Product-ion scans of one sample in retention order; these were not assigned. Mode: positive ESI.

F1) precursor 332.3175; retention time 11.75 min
very strong, >50%: m/z 332.314
medium, 5-20%: m/z 128.948; 133.975; 193.793; 200.088; 269.845; 270.277; 271.279; 285.000; 295.723; 314.315
weak, <5%: m/z 124.026; 150.123; 158.975; 214.973; 235.268; 298.004; 316.163; 317.289; 323.119

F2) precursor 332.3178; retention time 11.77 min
very strong, >50%: m/z 332.314
medium, 5-20%: m/z 147.126; 251.903; 269.992; 270.275; 271.284; 271.318
weak, <5%: m/z 69.083; 75.977; 102.089; 111.085; 128.855; 132.102; 141.830; 142.903; 161.958; 180.978; 219.844; 221.168; 228.085; 229.989; 247.889; 251.136; 262.881; 262.910; 275.115; 283.812; 285.871; 291.950; 300.059; 308.865; 308.894; 309.254; 313.268; 330.123; 330.195

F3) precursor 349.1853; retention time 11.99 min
very strong, >50%: m/z 349.182
medium, 5-20%: m/z 163.130; 199.976; 244.127; 250.103; 250.177; 250.213; 251.184; 267.848; 278.243; 299.190; 317.885; 325.894; 333.207; 347.063
weak, <5%: m/z 308.874

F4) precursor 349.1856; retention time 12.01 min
very strong, >50%: m/z 349.182
medium, 5-20%: m/z 185.879; 220.143; 233.070; 249.160; 250.174; 252.005; 290.887; 292.989; 297.053; 300.790; 300.856; 301.893; 307.870; 318.241; 347.226
weak, <5%: m/z 204.866; 223.210; 251.162; 273.885; 290.999; 347.079

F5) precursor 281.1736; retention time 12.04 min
very strong, >50%: m/z 281.171
medium, 5-20%: m/z 111.031; 168.916; 171.065; 279.177
weak, <5%: m/z 87.110; 149.135; 165.975; 172.063; 177.908; 183.908; 184.920; 211.110; 219.963; 238.940; 239.088; 256.945; 265.213; 279.098

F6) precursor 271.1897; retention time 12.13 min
very strong, >50%: m/z 158.960
strong, 20-50%: m/z 51.052; 128.951; 132.823; 176.992; 178.079; 180.128; 183.005; 183.971; 185.128; 189.070; 199.135; 200.931; 211.172; 212.987; 213.088; 213.929; 225.845; 226.246; 230.941; 231.919; 234.009; 238.868; 240.125; 240.986; 244.976; 251.165; 251.189; 255.243; 269.162

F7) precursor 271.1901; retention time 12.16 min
very strong, >50%: m/z 271.189
medium, 5-20%: m/z 47.931; 118.001; 135.839; 158.962; 189.046
weak, <5%: m/z 110.857; 113.132; 128.944; 130.961; 143.952; 153.054; 176.965; 189.166; 191.065; 196.923; 198.184; 203.959; 209.148; 213.915; 220.964; 224.202; 225.144; 226.190; 229.987; 230.119; 232.978; 243.090; 254.955; 256.161; 258.757; 269.146; 269.210

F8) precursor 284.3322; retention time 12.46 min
very strong, >50%: m/z 172.203; 184.893; 229.923; 268.239
strong, 20-50%: m/z 44.976; 189.862; 204.932; 220.066; 222.877; 229.166; 233.891; 236.926; 244.999; 248.940; 262.078; 266.976

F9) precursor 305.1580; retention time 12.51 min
very strong, >50%: m/z 305.155
medium, 5-20%: m/z 79.989; 149.821; 200.793; 237.867
weak, <5%: m/z 74.969; 125.039; 143.859; 146.808; 150.058; 160.082; 165.081; 188.144; 200.004; 200.862; 217.846; 227.894; 232.897; 271.109; 272.915; 276.828; 280.871; 281.921

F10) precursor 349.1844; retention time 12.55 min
very strong, >50%: m/z 349.184
medium, 5-20%: m/z 65.965; 75.100; 140.183; 159.063; 167.207; 173.075; 226.888; 239.238; 248.883; 265.991; 280.852; 296.179; 306.924; 307.971; 308.880; 310.789; 311.955; 316.032; 321.166; 323.367; 325.137; 333.204; 338.365; 346.315; 347.179; 347.268

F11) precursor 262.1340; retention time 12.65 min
very strong, >50%: m/z 262.133
strong, 20-50%: m/z 244.894
medium, 5-20%: m/z 45.924; 95.859; 123.843; 130.966; 143.109; 150.067; 152.914; 152.953; 160.132; 181.060; 188.975; 200.861; 208.064; 208.193; 216.892; 222.940; 226.961; 240.090; 241.909; 259.931; 260.091

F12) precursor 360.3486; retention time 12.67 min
very strong, >50%: m/z 360.347
medium, 5-20%: m/z 205.991; 207.046; 297.851; 298.305; 328.124
weak, <5%: m/z 133.090; 162.907; 167.164; 205.212; 235.899; 264.136; 293.852; 299.309; 302.150; 305.011; 317.032; 319.144; 321.752; 326.399; 338.901; 342.332; 345.158; 358.836

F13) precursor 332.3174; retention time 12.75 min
very strong, >50%: m/z 332.313
medium, 5-20%: m/z 59.960; 118.094; 156.900; 167.108; 168.901; 218.861; 225.186; 246.219; 249.824; 267.048; 284.292; 287.689; 303.911
weak, <5%: m/z 56.999; 104.066; 114.140; 180.228; 187.016; 257.124; 257.278; 264.980; 278.188; 308.867; 314.306; 329.163

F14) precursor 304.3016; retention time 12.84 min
very strong, >50%: m/z 304.300
strong, 20-50%: m/z 212.231
medium, 5-20%: m/z 64.063; 72.878; 91.052; 121.067; 130.952; 187.070; 190.865; 190.942; 207.049; 208.874; 210.191; 226.900; 227.897; 231.920; 232.150; 237.868; 241.287; 245.079; 257.884; 257.932; 263.909; 263.944; 265.126; 267.054; 269.104; 273.905; 275.340; 280.873; 294.955; 296.207; 299.236; 302.367

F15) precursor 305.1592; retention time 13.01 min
very strong, >50%: m/z 305.157
medium, 5-20%: m/z 135.079; 208.881; 220.205; 256.936; 260.265; 303.183
weak, <5%: m/z 146.161; 149.036; 177.163; 181.920; 184.926; 190.871; 220.980; 232.861; 248.894; 254.883; 262.867; 283.877

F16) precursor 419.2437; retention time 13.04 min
very strong, >50%: m/z 419.241
medium, 5-20%: m/z 143.044; 148.119; 149.975; 186.018; 214.872; 300.705; 323.275; 370.121; 385.365; 414.877; 416.342; 417.224

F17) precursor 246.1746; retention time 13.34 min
very strong, >50%: m/z 95.087; 109.114; 125.092; 157.052; 158.958; 174.999; 175.071; 176.972; 183.111; 190.035; 190.065; 191.055
strong, 20-50%: m/z 135.077; 135.118; 136.910; 167.147; 176.070; 181.062; 191.173; 209.185; 214.956; 219.164; 239.153

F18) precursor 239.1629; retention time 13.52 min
very strong, >50%: m/z 239.160
medium, 5-20%: m/z 53.963; 85.005; 103.014; 109.095; 118.159; 132.906; 133.069; 154.960; 155.975; 156.884; 158.974; 181.185; 186.969; 195.941; 201.877; 204.849; 213.920; 214.920; 237.106

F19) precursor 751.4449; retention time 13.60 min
very strong, >50%: m/z 337.234
strong, 20-50%: m/z 338.238; 437.192
medium, 5-20%: m/z 438.197
weak, <5%: m/z 127.040; 339.231

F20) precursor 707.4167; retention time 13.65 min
very strong, >50%: m/z 437.191; 438.195
medium, 5-20%: m/z 293.210; 294.209; 340.400; 354.078
weak, <5%: m/z 59.951; 196.144; 221.951; 243.136; 244.996; 245.027; 258.872; 268.934; 272.241; 295.235; 301.706; 303.110; 305.973; 363.905; 376.766; 395.087; 416.901; 426.927; 437.971; 438.130; 438.429; 439.198; 440.207; 441.009; 442.147; 510.087; 526.115; 647.012; 665.197; 705.498

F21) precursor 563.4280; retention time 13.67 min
very strong, >50%: m/z 293.207
strong, 20-50%: m/z 294.213
medium, 5-20%: m/z 138.995; 277.816; 295.214
weak, <5%: m/z 55.977; 95.087; 155.097; 163.113; 261.048; 292.100; 294.927; 297.109; 352.951; 380.010; 411.332; 416.023; 483.246; 502.077

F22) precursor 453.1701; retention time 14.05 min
very strong, >50%: m/z 453.168
medium, 5-20%: m/z 102.944; 133.081; 166.945; 176.107; 187.906; 194.942; 214.043; 237.141; 239.160; 241.068; 241.191; 259.029; 283.146; 296.844; 304.141; 314.841; 339.996; 353.202; 366.929; 375.245; 383.312; 388.265; 393.865; 395.055; 415.078; 416.986; 433.327; 436.378; 437.364; 438.305; 451.347

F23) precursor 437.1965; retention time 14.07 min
very strong, >50%: m/z 437.192
medium, 5-20%: m/z 357.350; 381.315; 421.360; 422.362
weak, <5%: m/z 136.075; 165.160; 173.087; 242.193; 244.031; 245.232; 251.180; 252.273; 253.216; 255.225; 277.089; 279.819; 304.127; 309.044; 321.121; 324.990; 333.287; 342.838; 346.826; 351.087; 353.152; 355.325; 360.903; 378.154; 383.301; 405.347; 415.208; 417.400; 432.436; 434.251; 435.298

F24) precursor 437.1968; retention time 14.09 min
very strong, >50%: m/z 437.191
strong, 20-50%: m/z 421.363
medium, 5-20%: m/z 95.084; 96.890; 159.060; 215.887; 239.167; 244.176; 245.082; 247.243; 257.937; 289.937; 293.213; 314.184; 321.318; 326.786; 335.905; 337.103; 339.342; 357.344; 370.866; 383.332; 386.802; 388.899; 393.185; 396.155; 397.808; 402.822; 409.903; 411.856; 418.201; 420.019; 422.361; 422.400; 434.387; 434.753

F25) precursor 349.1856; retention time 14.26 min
very strong, >50%: m/z 349.185
medium, 5-20%: m/z 116.051; 160.077; 168.009; 199.085; 257.881; 266.859; 274.921; 300.208; 305.295; 306.182; 320.250; 334.306; 337.165
weak, <5%: m/z 347.191

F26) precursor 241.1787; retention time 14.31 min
very strong, >50%: m/z 241.178
medium, 5-20%: m/z 119.070; 185.102; 198.970; 232.187; 239.159
weak, <5%: m/z 158.963; 159.963; 169.014; 185.931; 187.084; 223.174; 239.195

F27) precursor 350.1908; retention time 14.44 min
very strong, >50%: m/z 114.088; 151.112; 156.055; 192.882; 193.806; 213.086; 222.170; 246.862; 265.173; 269.185; 302.241; 307.258; 315.278; 328.183; 333.280; 340.318

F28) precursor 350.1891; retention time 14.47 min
very strong, >50%: m/z 191.866; 195.105; 200.931; 213.022; 237.855; 246.180; 249.194; 251.089; 257.219; 281.904; 307.855; 330.857; 335.901; 348.203

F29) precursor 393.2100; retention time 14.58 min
very strong, >50%: m/z 393.209
medium, 5-20%: m/z 119.141; 146.982; 211.026; 220.847; 226.949; 229.010; 257.830; 264.058; 275.090; 277.090; 282.843; 282.895; 296.211; 301.997; 309.924; 313.199; 319.237; 331.185; 333.202; 333.889; 334.915; 335.979; 336.078; 341.842; 342.107; 352.885; 373.197; 373.336; 377.007; 386.937; 390.296; 390.363; 391.233; 391.272; 391.405

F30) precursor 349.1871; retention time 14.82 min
very strong, >50%: m/z 289.152
strong, 20-50%: m/z 141.120; 147.146; 188.802; 218.863; 245.840; 247.100; 251.169; 263.062; 282.924; 285.881; 289.199; 306.140; 307.174; 335.285

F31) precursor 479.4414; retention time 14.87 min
very strong, >50%: m/z 479.438
medium, 5-20%: m/z 148.188; 175.142; 225.142; 228.161; 251.162; 268.112; 281.036; 291.169; 309.839; 321.324; 322.331; 339.783; 366.921; 376.206; 388.009; 396.001; 398.357; 421.356; 428.852; 441.084; 461.425; 462.435; 467.752; 476.787
weak, <5%: m/z 111.117; 125.110; 179.099; 190.123; 217.098; 327.136; 328.859; 371.062; 376.758; 396.841; 477.321

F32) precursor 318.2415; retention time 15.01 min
very strong, >50%: m/z 318.239
medium, 5-20%: m/z 109.108; 121.102; 123.077; 138.117; 147.122; 151.838; 184.877; 185.961; 209.853; 219.099; 225.066; 241.949; 245.158; 249.182; 249.918; 260.174; 265.100; 273.105; 275.158; 291.125; 301.212; 316.087; 316.218
weak, <5%: m/z 316.165

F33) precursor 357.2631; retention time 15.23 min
very strong, >50%: m/z 147.949; 149.091; 163.072; 211.173; 229.248; 231.069; 258.140; 300.266; 310.180; 315.160; 315.262

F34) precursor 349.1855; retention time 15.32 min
very strong, >50%: m/z 349.182
weak, <5%: m/z 149.025; 169.058; 172.191; 185.115; 189.890; 196.153; 214.862; 220.929; 223.067; 224.231; 232.244; 236.124; 237.871; 252.078; 252.865; 262.723; 264.326; 273.023; 275.234; 281.908; 285.848; 294.732; 297.249; 305.239; 305.751; 323.833; 328.877; 343.005; 346.079; 346.334; 347.257

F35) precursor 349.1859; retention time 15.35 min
very strong, >50%: m/z 349.182
medium, 5-20%: m/z 93.012; 107.047; 161.981; 183.081; 210.193; 229.938; 234.177; 273.256; 274.083; 278.001; 287.934; 347.208; 347.242
weak, <5%: m/z 325.155

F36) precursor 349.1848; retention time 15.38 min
very strong, >50%: m/z 349.182
medium, 5-20%: m/z 136.905; 178.127; 202.959; 226.037; 282.914; 284.879; 319.729; 329.255; 347.252
weak, <5%: m/z 96.892; 141.045; 280.892; 280.992; 290.174; 301.062

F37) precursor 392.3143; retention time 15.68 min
very strong, >50%: m/z 392.316
strong, 20-50%: m/z 126.942; 166.013; 174.008; 183.114; 197.141; 214.180; 222.191; 236.167; 280.879; 315.831; 322.019; 348.872; 362.009; 390.247; 390.299
medium, 5-20%: m/z 95.085; 113.077; 220.175; 266.102; 277.096; 293.197; 389.308; 389.387

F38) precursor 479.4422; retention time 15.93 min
very strong, >50%: m/z 461.426; 479.438
strong, 20-50%: m/z 421.360; 462.429
medium, 5-20%: m/z 50.949; 140.943; 210.159; 220.935; 264.222; 321.321; 351.412; 374.351; 412.839; 422.372; 441.300; 442.289; 463.428; 477.422
weak, <5%: m/z 101.042; 125.108; 132.989; 180.075; 207.135; 225.108; 305.249; 316.184; 346.060; 347.932; 352.244; 365.889; 388.802; 399.888; 418.308; 421.244; 433.195; 460.311

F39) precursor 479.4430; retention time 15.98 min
very strong, >50%: m/z 421.357; 461.424
strong, 20-50%: m/z 462.426
medium, 5-20%: m/z 125.104; 151.024; 154.075; 162.945; 169.078; 198.086; 205.088; 210.121; 211.106; 225.140; 226.138; 240.894; 321.322; 322.326; 330.839; 363.373; 378.975; 399.752; 404.122; 405.379; 422.294; 422.362; 423.207; 423.365; 424.378; 441.327; 459.399; 463.440; 467.403; 468.453; 470.104; 477.304; 477.421

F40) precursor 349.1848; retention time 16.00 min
very strong, >50%: m/z 349.185
medium, 5-20%: m/z 279.045; 324.102
weak, <5%: m/z 160.145; 189.128; 205.086; 205.791; 207.010; 214.096; 220.982; 222.999; 236.014; 245.074; 247.107; 252.043; 257.185; 259.187; 270.157; 291.052; 294.070; 296.087; 297.075; 306.089; 307.260

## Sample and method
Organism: Peltigera hymenina (lichen)
Mass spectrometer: maXis
Sample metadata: method: UHPLC C18, Maxis Q-TOF, positive ESI; extract: 50:50 acetonitrile/water; material: lichen surface scrape
Study: Peltigera sp Lichen Average Surface Scrape
Accession: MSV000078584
